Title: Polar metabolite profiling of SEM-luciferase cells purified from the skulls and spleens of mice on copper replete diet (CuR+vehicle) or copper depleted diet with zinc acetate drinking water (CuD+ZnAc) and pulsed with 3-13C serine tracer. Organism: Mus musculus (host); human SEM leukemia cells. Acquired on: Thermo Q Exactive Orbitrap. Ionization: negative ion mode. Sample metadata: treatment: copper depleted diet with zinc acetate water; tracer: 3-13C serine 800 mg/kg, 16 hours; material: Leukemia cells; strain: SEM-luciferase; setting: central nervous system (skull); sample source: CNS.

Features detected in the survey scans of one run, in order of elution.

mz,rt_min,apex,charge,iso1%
394.924,4.55,2.9e6,-,-
84.975,4.55,2.4e6,-,-
94.981,4.57,3.3e6,-,-
123.009,4.57,2.2e6,-,-
198.015,4.57,1.9e6,-,-
174.015,4.57,1.3e6,-,-
138.002,4.59,3.1e6,-,-
259.963,4.59,2.0e6,-,-
202.005,4.59,1.5e6,-,-
228.951,4.61,3.3e6,-,-
338.958,4.61,1.9e6,-,-
106.041,4.61,1.8e6,-,-
230.009,4.61,1.5e6,-,-
319.004,4.61,1.5e6,-,-
201.997,4.61,1.4e6,-,-
109.983,4.61,1.2e6,-,-
123.015,4.61,1.1e6,-,-
214.010,4.61,8.7e5,-,-
90.028,4.63,1.8e6,-,-
199.991,4.63,1.1e6,-,-
257.868,4.67,2.5e6,-,-
142.963,4.67,2.2e6,-,-
707.145,4.67,2.1e6,-,-
258.012,4.67,1.5e6,-,-
394.750,4.67,1.5e6,-,-
380.987,4.67,1.4e6,-,-
735.176,4.67,1.2e6,-,-
94.981,4.68,2.9e6,-,-
126.968,4.68,2.6e6,-,-
222.982,4.68,2.3e6,-,-
791.018,4.68,1.9e6,-,-
721.160,4.70,2.4e6,1,55
259.963,4.70,1.6e6,-,-
116.072,4.70,1.5e6,-,-
150.002,4.72,1.8e6,-,-
395.176,4.72,1.8e6,-,-
822.913,4.72,1.8e6,-,-
410.961,4.72,1.4e6,-,-
130.023,4.72,9.7e5,-,-
292.965,4.74,1.7e6,-,-
261.062,4.76,9.9e5,-,-
185.987,4.76,9.1e5,-,-
708.148,4.76,7.0e5,-,-
101.024,4.78,3.4e6,-,-
245.039,4.78,3.3e6,-,-
197.983,4.78,1.4e6,-,-
109.041,4.78,9.6e5,-,-
180.988,4.78,9.5e5,-,-
196.041,4.78,6.2e5,-,-
258.004,4.82,2.0e6,-,-
88.988,4.82,9.9e5,-,-
152.035,4.82,6.5e5,-,-
114.968,4.82,5.9e5,-,-
151.994,4.84,9.4e5,-,-
306.971,4.86,1.2e6,-,-
218.104,4.86,9.6e5,-,-
136.004,4.86,8.0e5,-,-
154.982,4.86,6.5e5,-,-
71.014,4.88,6.9e5,-,-
154.058,4.89,1.8e6,-,-
257.956,4.89,1.0e6,-,-
228.008,4.89,8.6e5,-,-
122.025,4.89,7.5e5,-,-
595.983,4.91,1.1e6,-,-
173.006,4.91,9.5e5,-,-
170.010,4.93,8.8e5,-,-
258.011,4.95,8.4e5,-,-
170.992,4.95,7.3e5,-,-
201.997,4.95,7.3e5,-,-
795.941,4.97,1.7e6,-,-
394.752,4.97,1.6e6,-,-
226.009,4.97,1.2e6,-,-
219.983,4.97,8.1e5,-,-
156.996,4.97,8.1e5,-,-
156.959,4.97,6.4e5,-,-
123.902,4.97,5.9e5,-,-
154.004,4.99,1.1e6,-,-
138.968,4.99,6.1e5,-,-
154.997,5.01,1.2e6,-,-
147.020,5.01,6.0e5,-,-
108.004,5.01,5.1e5,-,-
594.980,5.03,2.8e6,-,-
394.917,5.03,1.2e6,-,-
217.021,5.03,5.9e5,-,-
95.014,5.03,4.9e5,-,-
153.992,5.05,2.0e6,-,-
294.994,5.05,9.2e5,-,-
184.023,5.05,9.0e5,-,-
396.935,5.05,8.1e5,-,-
154.015,5.05,7.9e5,-,-
136.994,5.07,7.6e5,-,-
194.011,5.07,5.9e5,-,-
153.992,5.09,2.1e6,-,-
99.009,5.09,1.6e6,-,-
277.990,5.09,1.2e6,-,-
109.983,5.09,4.1e5,-,-
394.757,5.10,1.7e6,-,-
257.871,5.10,1.5e6,-,-
212.018,5.10,7.4e5,-,-
576.769,5.10,5.6e5,-,-
153.993,5.12,1.7e6,-,-
593.983,5.12,7.3e5,-,-
226.009,5.12,6.4e5,-,-
256.237,5.12,5.3e5,-,-
75.009,5.12,5.0e5,-,-
693.129,5.16,6.9e5,-,-
121.030,5.16,5.7e5,-,-
84.332,5.16,4.5e5,-,-
106.996,5.18,3.2e6,-,-
247.978,5.18,5.3e5,-,-
187.042,5.20,2.1e6,-,-
258.091,5.20,9.7e5,-,-
232.986,5.20,9.2e5,-,-
159.030,5.22,2.2e6,-,-
394.916,5.22,1.4e6,-,-
257.956,5.22,1.0e6,-,-
275.058,5.22,1.0e6,-,-
217.020,5.22,6.2e5,-,-
221.082,5.22,6.2e5,-,-
152.985,5.22,6.1e5,-,-
377.055,5.24,1.9e6,-,-
492.933,5.24,9.6e5,-,-
141.020,5.26,3.8e6,-,-
395.023,5.26,7.4e5,-,-
212.075,5.26,6.4e5,-,-
98.993,5.30,4.8e5,-,-
395.001,5.32,3.1e6,-,-
106.041,5.32,2.0e6,-,-
395.996,5.32,1.1e6,-,-
83.025,5.32,9.1e5,-,-
418.943,5.32,6.8e5,-,-
207.983,5.32,6.2e5,-,-
85.030,5.33,3.7e6,-,-
394.751,5.33,1.3e6,-,-
625.952,5.33,7.2e5,-,-
88.107,5.35,6.5e5,-,-
246.985,5.35,4.7e5,-,-
163.061,5.39,1.2e6,-,-
261.990,5.39,6.2e5,-,-
156.996,5.39,5.0e5,-,-
112.012,5.41,9.3e5,-,-
280.068,5.41,9.0e5,-,-
333.019,5.41,4.8e5,-,-
131.091,5.41,4.8e5,-,-
102.020,5.43,3.8e6,-,-
283.987,5.43,8.4e5,-,-
223.083,5.45,2.4e6,-,-
406.994,5.45,8.0e5,-,-
307.048,5.45,8.0e5,-,-
146.018,5.45,7.5e5,-,-
198.986,5.45,4.5e5,-,-
736.179,5.45,4.4e5,-,-
330.047,5.47,3.5e6,-,-
364.053,5.47,3.0e6,1,17
281.052,5.47,2.9e6,-,-
83.014,5.47,2.9e6,-,-
288.041,5.47,2.4e6,-,-
98.743,5.47,2.0e6,-,-
216.015,5.47,1.7e6,-,-
365.037,5.47,1.6e6,-,-
425.005,5.47,1.5e6,-,-
290.041,5.47,1.2e6,-,-
348.030,5.47,1.0e6,-,-
146.082,5.47,9.3e5,-,-
599.020,5.47,8.2e5,-,-
390.049,5.47,7.5e5,-,-
187.042,5.47,6.9e5,-,-
389.006,5.47,6.3e5,-,-
396.997,5.47,6.0e5,-,-
88.108,5.47,3.0e5,-,-
263.041,5.49,3.5e6,-,-
234.034,5.49,2.0e6,1,27
584.978,5.49,1.7e6,1,26
595.994,5.49,1.2e6,-,-
415.009,5.49,1.1e6,-,-
395.172,5.49,8.2e5,-,-
196.041,5.49,4.4e5,-,-
112.004,5.51,5.8e5,-,-
152.985,5.51,5.3e5,-,-
815.923,5.51,3.8e5,-,-
84.009,5.51,3.6e5,-,-
91.029,5.51,3.0e5,-,-
208.986,5.53,1.4e6,-,-
191.039,5.53,8.8e5,-,-
131.024,5.53,7.6e5,-,-
245.016,5.53,6.5e5,-,-
73.030,5.53,6.1e5,-,-
243.062,5.53,5.3e5,-,-
71.014,5.55,2.3e6,-,-
144.002,5.55,2.1e6,-,-
172.026,5.55,1.7e6,-,-
127.004,5.55,1.6e6,-,-
531.227,5.55,9.5e5,-,-
292.965,5.55,6.5e5,-,-
246.024,5.55,5.7e5,-,-
708.147,5.55,4.4e5,-,-
265.148,5.55,4.2e5,-,-
269.213,5.55,3.9e5,-,-
96.009,5.55,3.6e5,-,-
199.171,5.55,3.1e5,-,-
537.010,5.56,2.0e6,-,-
608.975,5.56,1.2e6,-,-
503.196,5.56,1.0e6,-,-
517.212,5.56,9.9e5,-,-
605.004,5.56,7.3e5,-,-
128.072,5.56,5.4e5,-,-
226.013,5.56,5.4e5,-,-
84.332,5.56,4.3e5,-,-
261.010,5.56,4.3e5,-,-
282.055,5.56,3.5e5,-,-
408.048,5.58,1.6e6,-,-
124.988,5.58,1.4e6,-,-
410.048,5.58,1.1e6,-,-
407.028,5.58,4.9e5,-,-
135.971,5.58,3.9e5,-,-
136.993,5.58,3.8e5,-,-
226.018,5.58,3.3e5,-,-
427.055,5.58,2.8e5,-,-
94.030,5.60,2.8e5,-,-
210.983,5.62,5.3e5,-,-
129.031,5.62,4.9e5,-,-
221.067,5.62,3.6e5,-,-
693.129,5.64,4.2e5,-,-
189.992,5.64,2.8e5,-,-
169.008,5.64,2.3e5,-,-
234.970,5.66,2.4e5,-,-
538.013,5.68,6.5e5,-,-
277.944,5.68,3.0e5,-,-
227.005,5.70,7.7e5,-,-
815.924,5.70,3.9e5,-,-
246.043,5.70,3.8e5,-,-
153.992,5.72,5.9e5,-,-
313.165,5.72,2.5e5,-,-
834.905,5.76,6.2e5,-,-
294.994,5.76,3.9e5,-,-
378.972,5.76,2.5e5,-,-
144.067,5.78,3.0e5,-,-
366.971,5.78,2.5e5,-,-
97.041,5.78,2.3e5,-,-
116.076,5.80,3.6e5,-,-
116.067,5.80,3.6e5,-,-
212.003,5.80,2.6e5,-,-
110.025,5.81,9.2e5,-,-
114.020,5.81,3.6e5,-,-
243.063,5.81,2.4e5,-,-
202.036,5.81,2.3e5,-,-
350.993,5.81,2.0e5,-,-
555.022,5.83,3.9e6,1,27
122.086,5.83,3.8e6,-,-
330.048,5.83,2.6e6,1,16
115.059,5.83,2.0e6,-,-
316.040,5.83,9.0e5,1,29
345.058,5.83,3.0e5,-,-
495.976,5.83,2.9e5,-,-
410.961,5.83,2.9e5,-,-
300.037,5.83,2.1e5,-,-
151.994,5.83,1.9e5,-,-
319.032,5.85,3.9e5,-,-
232.047,5.85,2.1e5,-,-
142.981,5.85,1.8e5,-,-
278.013,5.85,1.5e5,-,-
390.050,5.87,6.9e5,-,-
82.954,5.87,4.9e5,-,-
408.060,5.87,4.2e5,-,-
365.091,5.87,3.4e5,-,-
86.025,5.87,2.6e5,-,-
141.017,5.89,3.6e6,-,-
117.075,5.89,2.8e6,1,9
553.005,5.89,5.2e5,1,44
464.005,5.89,3.8e5,-,-
116.068,5.89,3.2e5,-,-
198.075,5.89,3.1e5,-,-
113.036,5.89,2.1e5,-,-
844.612,5.89,2.0e5,-,-
156.991,5.89,1.6e5,-,-
292.032,5.91,2.6e6,1,13
355.053,5.91,2.5e6,1,13
337.042,5.91,2.1e6,1,14
726.997,5.91,1.3e6,1,42
217.021,5.91,9.3e5,-,-
780.952,5.91,5.2e5,-,-
116.076,5.91,3.9e5,-,-
167.994,5.91,3.7e5,-,-
299.021,5.91,3.6e5,-,-
171.103,5.91,2.9e5,-,-
318.028,5.91,2.9e5,-,-
345.028,5.91,2.9e5,-,-
181.026,5.91,1.6e5,-,-
84.009,5.91,1.6e5,-,-
72.993,5.93,2.8e6,-,-
201.026,5.93,1.9e6,1,13
384.976,5.93,6.2e5,-,-
302.053,5.93,6.1e5,-,-
460.901,5.93,6.1e5,-,-
274.057,5.93,5.7e5,-,-
274.021,5.93,5.2e5,-,-
381.032,5.93,4.6e5,-,-
420.957,5.93,3.2e5,-,-
164.029,5.93,2.4e5,-,-
217.083,5.93,2.1e5,-,-
362.054,5.93,2.0e5,-,-
236.998,5.93,1.8e5,-,-
336.058,5.93,1.7e5,-,-
165.077,5.95,2.5e6,1,9
300.017,5.95,1.3e6,1,22
121.030,5.95,7.3e5,-,-
147.067,5.95,3.3e5,-,-
274.074,5.95,2.6e5,-,-
170.010,5.97,7.4e5,-,-
338.074,5.97,7.4e5,-,-
728.995,5.97,6.6e5,1,35
782.950,5.97,4.9e5,-,-
425.989,5.97,3.7e5,-,-
217.053,5.97,2.4e5,-,-
120.070,5.99,2.4e6,-,-
363.038,5.99,2.1e6,1,19
142.015,5.99,2.1e6,-,-
236.005,5.99,1.8e6,-,-
203.037,5.99,8.1e5,-,-
247.027,5.99,7.7e5,-,-
142.051,5.99,7.5e5,-,-
219.015,5.99,7.3e5,-,-
488.992,5.99,5.6e5,-,-
129.039,5.99,5.4e5,-,-
523.076,5.99,5.3e5,-,-
126.020,5.99,5.2e5,-,-
158.015,5.99,3.7e5,-,-
361.059,5.99,3.6e5,-,-
178.044,5.99,3.3e5,-,-
173.002,5.99,2.9e5,-,-
273.043,5.99,2.7e5,-,-
325.068,5.99,2.5e5,-,-
172.030,5.99,2.2e5,-,-
215.057,5.99,2.0e5,-,-
159.011,6.01,1.5e6,-,-
173.026,6.01,7.4e5,-,-
155.010,6.01,5.3e5,-,-
196.059,6.01,4.5e5,-,-
367.053,6.01,4.2e5,-,-
389.054,6.03,7.1e5,-,-
362.042,6.03,6.9e5,-,-
200.020,6.03,5.8e5,-,-
359.003,6.03,5.7e5,-,-
377.054,6.03,4.8e5,-,-
383.969,6.03,4.2e5,-,-
565.006,6.03,2.5e5,-,-
253.032,6.03,2.5e5,-,-
114.024,6.03,2.1e5,-,-
373.023,6.04,1.6e6,1,15
116.035,6.04,1.4e6,-,-
516.997,6.04,4.9e5,-,-
417.068,6.04,2.6e5,-,-
127.004,6.06,2.3e6,-,-
275.022,6.06,2.3e6,-,-
317.019,6.06,7.9e5,-,-
548.968,6.06,5.5e5,-,-
255.019,6.06,3.9e5,-,-
774.963,6.06,3.8e5,-,-
318.052,6.06,3.1e5,-,-
230.048,6.06,2.4e5,-,-
505.003,6.06,2.3e5,-,-
294.180,6.06,1.9e5,-,-
207.051,6.08,2.3e6,-,-
215.838,6.08,3.4e5,-,-
316.740,6.08,3.3e5,-,-
134.050,6.08,2.3e5,-,-
382.966,6.10,2.3e6,-,-
286.920,6.10,1.7e6,-,-
185.987,6.10,9.7e5,-,-
201.982,6.10,5.8e5,-,-
114.060,6.10,5.6e5,-,-
372.027,6.10,4.2e5,-,-
112.041,6.10,3.0e5,-,-
129.056,6.10,2.1e5,-,-
287.041,6.12,1.6e6,-,-
378.989,6.12,1.3e6,-,-
247.046,6.12,1.1e6,-,-
319.048,6.12,1.1e6,-,-
288.918,6.12,9.8e5,-,-
387.822,6.12,8.7e5,-,-
381.971,6.12,8.3e5,-,-
203.020,6.12,7.8e5,-,-
274.026,6.12,5.7e5,-,-
315.036,6.12,5.4e5,-,-
389.820,6.12,4.6e5,-,-
215.068,6.12,4.3e5,-,-
200.057,6.12,4.2e5,-,-
173.046,6.12,4.1e5,-,-
318.933,6.12,4.0e5,-,-
171.067,6.12,3.6e5,-,-
517.102,6.12,3.5e5,-,-
120.999,6.14,2.6e6,-,-
333.047,6.14,2.6e6,1,20
165.997,6.14,2.3e6,-,-
275.041,6.14,2.1e6,1,11
187.098,6.14,1.9e6,-,-
291.036,6.14,1.8e6,-,-
167.035,6.14,1.4e6,-,-
386.974,6.14,1.3e6,-,-
291.009,6.14,1.2e6,-,-
